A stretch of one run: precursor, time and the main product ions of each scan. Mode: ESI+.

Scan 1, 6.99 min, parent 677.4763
M/Z	677.4755	538.5135	537.5023	593.9869	313.2793	536.5585	537.6839	675.5306	156.9884	539.5236	144.0371	369.1590	448.1255	252.8592	646.4986	172.9019	184.0810	380.9998	424.1574	264.2771	353.2879	659.8684	325.9510	417.1466	365.2031	543.2077	598.9982	198.0488	498.8820	535.4690	628.8215	675.4799	471.0120	554.7997	648.7585	510.2875
Rel. Int.	100	25	12	10	9	9	8	8	8	8	8	8	8	7	7	7	7	7	7	6	6	6	6	6	6	6	6	5	5	5	5	5	5	5	5	5

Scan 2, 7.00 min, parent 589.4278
M/Z	589.4280	453.2599	586.9834	426.3280	299.1559	587.5297	75.0426	451.8910	328.2050	450.0157	542.7044	214.8815	388.9893	528.2990	254.8202	165.1613	381.2623	95.0448	220.9562	299.1117	585.9001	115.0733	303.1853	409.0318	503.1266	566.0172	586.3306	371.2097	587.1898	261.0225	271.1418	348.1317	393.1996	473.7493	504.3289	506.1373
Rel. Int.	100	4	4	4	3	3	3	3	3	3	3	3	3	3	3	3	3	2	2	2	2	2	2	2	2	2	2	2	2	2	2	2	2	2	2	2

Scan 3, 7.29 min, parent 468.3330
M/Z	466.3306	294.3154	312.3341	205.1042	142.0268	295.3197	466.2812	198.0620	465.2914	313.3379	448.3279	184.0389	340.0560	252.1017	140.0639	304.8152	98.9858	230.0521	450.3459	83.0767	206.1002	403.2315	143.1250	274.8875	344.2540	392.2853	466.4073	384.2870	441.7988	449.1529	155.0111	336.2592	409.8567	425.3032	462.1146
Rel. Int.	100	56	23	16	14	11	11	10	10	9	9	9	9	8	8	8	8	8	7	7	7	7	7	7	7	6	6	6	6	6	5	5	5	5	5

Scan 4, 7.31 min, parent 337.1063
M/Z	337.1088	316.9027	80.9531	240.0055	179.0706	308.8992	216.9358	134.9643	295.0398	160.0028	177.1647	285.0423	335.1856	135.0008
Rel. Int.	100	9	7	7	7	7	7	6	6	6	5	5	5	4

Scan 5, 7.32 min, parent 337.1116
M/Z	335.2617	123.0423	214.8842	80.9482	236.2376	135.1150	296.3361
Rel. Int.	100	64	57	55	55	36	36

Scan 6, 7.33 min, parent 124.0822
M/Z	78.0354	83.0585
Rel. Int.	100	58

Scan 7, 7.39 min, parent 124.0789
M/Z	120.9579
Rel. Int.	100

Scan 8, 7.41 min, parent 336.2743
M/Z	161.1167	213.9125	75.0411	95.0844	251.1359	264.2350	205.1391	308.9135	321.0513	93.0525	222.9857	270.9599	80.9471	326.9043
Rel. Int.	100	91	80	74	74	74	71	71	71	69	69	66	60	46

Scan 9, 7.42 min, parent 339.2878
M/Z	339.2841	337.1040	109.0988	255.2329	337.1665	336.8981	199.1642	125.1298	321.2956	337.2658	331.2238	85.1003	137.0615	303.3120	337.2046	223.0305	211.0967	177.1349	299.0849	145.0475	336.9936	226.2185
Rel. Int.	100	44	6	4	4	4	4	3	3	3	3	3	3	3	3	2	2	2	2	2	2	2

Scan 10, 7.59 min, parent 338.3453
M/Z	100.0763	199.0284	203.0918	170.8536	181.0537	223.0956	107.0799	269.0889	277.1777	322.3286	86.0600	163.1446	204.0600	156.1370	324.3239	107.9655
Rel. Int.	100	97	97	87	87	83	73	73	70	70	67	67	60	57	57	53

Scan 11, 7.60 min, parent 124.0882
M/Z	124.0867	107.0583	116.9737	115.9636	84.0460	83.0481
Rel. Int.	100	4	3	3	3	2

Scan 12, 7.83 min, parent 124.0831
M/Z	124.0863	115.9663
Rel. Int.	100	3

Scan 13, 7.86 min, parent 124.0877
M/Z	124.0857	116.9710
Rel. Int.	100	7

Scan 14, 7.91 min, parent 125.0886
M/Z	80.0484	84.0411	83.0567	116.9547
Rel. Int.	100	78	74	74

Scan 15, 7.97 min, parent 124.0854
M/Z	124.0857	83.0566	116.9717
Rel. Int.	100	3	2

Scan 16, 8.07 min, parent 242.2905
M/Z	184.8896	117.9595	184.8549	85.1000
Rel. Int.	100	40	40	34

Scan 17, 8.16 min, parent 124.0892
M/Z	124.0859	83.0501	83.0630	115.9629	100.9559
Rel. Int.	100	3	2	2	1

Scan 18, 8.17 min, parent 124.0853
M/Z	124.0875	115.9637	83.0593
Rel. Int.	100	4	4

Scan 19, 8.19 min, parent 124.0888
M/Z	124.0868	96.0442	83.0645	116.9741	115.9683
Rel. Int.	100	2	2	2	2

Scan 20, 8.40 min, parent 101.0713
M/Z	101.0700	98.0039
Rel. Int.	100	5

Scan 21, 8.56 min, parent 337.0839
M/Z	145.9689	83.0853	298.2946	335.2323	269.2501	225.0233	334.8934	197.0941	303.3025
Rel. Int.	100	89	89	86	83	74	66	57	51

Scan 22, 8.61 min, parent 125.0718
M/Z	109.0535	115.9645	83.0607	123.0882
Rel. Int.	100	100	63	63

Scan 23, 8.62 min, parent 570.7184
M/Z	570.7187	568.5571	311.2177	164.0116	140.0753	313.3372	325.8903	482.7995	504.7936	177.1237	284.8147	336.9218	526.6368	563.3489	213.1057	438.2141	500.3391	80.9461	301.2087	353.8034	426.3419	87.0452	107.9644	342.7712	352.7286	90.9734	312.2759	352.7966	431.1652	515.8158	456.8802	435.1095	525.8812	215.1490	417.9507	486.7170
Rel. Int.	100	15	10	7	7	7	7	6	6	6	6	6	6	6	5	5	5	5	5	5	5	5	5	5	5	5	5	5	5	5	5	4	4	4	4	4

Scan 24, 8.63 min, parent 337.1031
M/Z	337.1058	132.9865	145.0987	149.0590	82.9440	326.1334	277.9043	308.9029	225.1586
Rel. Int.	100	9	8	8	7	5	5	5	4

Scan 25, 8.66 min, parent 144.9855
M/Z	121.9656	131.9626	123.9641	103.9561
Rel. Int.	100	11	4	2

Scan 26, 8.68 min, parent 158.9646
M/Z	90.9765	76.9973	121.9634	118.9671	135.9648
Rel. Int.	100	11	8	7	6

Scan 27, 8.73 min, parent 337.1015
M/Z	337.1058	335.1857	114.0883	184.8871	213.1932	312.9002	151.0949	95.0848	203.0377	224.8828	267.2915	205.0777
Rel. Int.	100	11	9	8	8	8	6	6	6	6	6	5

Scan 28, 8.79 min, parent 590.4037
M/Z	587.5497	590.3959	588.5549	264.2697	216.9281	456.8544	244.1562	567.7657	558.5576	451.1687	458.3218	252.2747	500.2603	352.8045	464.6824	160.9573	241.1028	457.8195	186.1227	585.0728	254.2548	253.1010	410.7624	549.2766	365.1724	133.9886	226.9445	429.4336	436.4123	527.2160	588.3794	190.9042	195.9694	265.2744	353.7891	421.0266
Rel. Int.	100	58	46	23	12	12	10	8	7	7	7	6	6	6	6	6	5	5	5	5	5	5	5	5	5	4	4	4	4	4	4	4	4	4	4	4

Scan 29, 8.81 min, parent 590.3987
M/Z	587.5513	590.4043	588.5505	587.4942	576.5790	190.9031	264.2686	285.8199	184.8885	448.2987	117.0897	282.2758	588.4865	556.8201	216.9227	252.8838	587.4507	588.3955	284.8173	388.8506	547.6767	566.9501	211.0401	519.2530	185.1116	328.3328	351.2240	418.7854	567.6702	186.1193	288.9391	521.2302	125.0960	244.9387	331.2107
Rel. Int.	100	56	43	8	8	7	6	5	5	4	4	4	4	4	3	3	3	3	3	3	3	3	3	3	2	2	2	2	2	2	2	2	2	2	2

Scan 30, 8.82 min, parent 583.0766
M/Z	215.1446	80.9476	117.0899	233.1830	190.9009	184.8921	580.4048	308.8969	371.0213	447.7090	248.8655	282.1992	282.2836	283.2856	375.8715	427.2906	153.0916	248.8226	311.6834	342.1561	243.8950	244.1491	266.2874	331.9477	414.9452	226.9525	565.5897	579.6556	153.1204	157.1212	415.1557	267.1770	316.2023	127.0757	247.8816	514.8367
Rel. Int.	100	63	57	54	49	45	43	38	35	35	34	34	34	32	30	30	29	29	28	28	27	27	27	27	26	25	25	25	24	24	24	23	23	22	22	22

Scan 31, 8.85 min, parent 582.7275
M/Z	184.8905	107.9646	80.9477	580.3842	81.0299	286.9859	581.1558	447.3140	170.1236	248.8681	191.9212	273.1951	561.3118	247.8749	124.0896	284.2982	300.0792	571.7620	579.3596	365.1546	369.7788	101.0957	283.2780	563.5614	347.9944	361.0367	380.2423	182.8998	233.1750	286.1294	308.3193	320.8627	416.9271	285.8060	331.1841	422.7120
Rel. Int.	100	70	63	57	54	46	46	44	41	41	40	40	40	37	36	36	34	34	34	33	33	31	31	31	30	30	30	29	29	29	29	29	29	27	27	27

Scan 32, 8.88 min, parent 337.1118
M/Z	325.9223	167.9231	96.0922	106.9655	163.1384	327.8588	172.9909	182.9063
Rel. Int.	100	76	68	54	54	51	41	39

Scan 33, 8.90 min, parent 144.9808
M/Z	121.9652	144.9818	131.9604	123.9644	85.0401	103.9552
Rel. Int.	100	44	10	5	2	2

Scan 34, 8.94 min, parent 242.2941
M/Z	166.0959	133.0672	213.0789	107.9610	203.1240	159.0784	184.8898
Rel. Int.	100	77	71	68	64	55	52

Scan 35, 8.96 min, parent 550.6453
M/Z	298.3457	176.1668	80.9495	413.1732	157.0948	370.8009	82.9436	402.7552	547.3582	383.1501	281.2980	184.8950	243.9397	247.1634	250.2557	300.8116	366.4068	547.5128	235.9172	226.9413	542.3443	140.0665	185.8865	382.7580	250.8130	296.3250	344.7658	204.9069	216.9275	262.2545	375.7993	412.8979	184.9783	416.9267	532.7796	458.7874
Rel. Int.	100	84	82	65	61	60	56	56	56	53	51	49	47	47	46	46	46	44	42	40	40	39	39	37	35	35	35	33	33	33	33	33	32	32	32	30

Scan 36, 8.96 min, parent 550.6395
M/Z	298.3475	216.9243	491.1333	296.3367	432.4829	506.6772	175.9592	184.8665	90.9761	184.8927	408.0294	413.0165	401.2704	535.4032	82.9446	172.0374	190.9706	198.9724	196.0060	299.2475	347.7812	505.0888	197.0442	341.3003	402.7461	220.9840	295.8902	340.7311	223.0844	80.9462	284.8227	388.8502	493.2750
Rel. Int.	100	45	30	27	26	26	25	25	23	23	23	23	19	19	19	19	19	19	18	18	18	18	17	17	17	15	15	15	15	14	14	14	13

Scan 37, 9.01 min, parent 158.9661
M/Z	90.9759	117.9595	158.9642
Rel. Int.	100	14	5

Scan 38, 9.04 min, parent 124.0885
M/Z	124.0863	83.0592	84.0684	121.9716	82.0603
Rel. Int.	100	2	1	1	1

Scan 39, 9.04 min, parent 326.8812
M/Z	90.9753	158.9644	263.8916	286.9879	287.2911	228.8884	88.0024	235.8911	282.9053	133.0664	153.0956	258.8802	210.8854	256.8824	264.8949
Rel. Int.	100	47	10	9	9	8	7	6	6	6	6	5	5	5	4

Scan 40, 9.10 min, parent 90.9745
M/Z	88.0065	87.9874
Rel. Int.	100	64

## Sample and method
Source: Homo sapiens
Instrument: impact
Method: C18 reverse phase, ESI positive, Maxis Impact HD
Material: feces
Time: day 2
Clinical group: healthy
Extract: ethanol-water (9:1)
Project: Malawi Legume Study
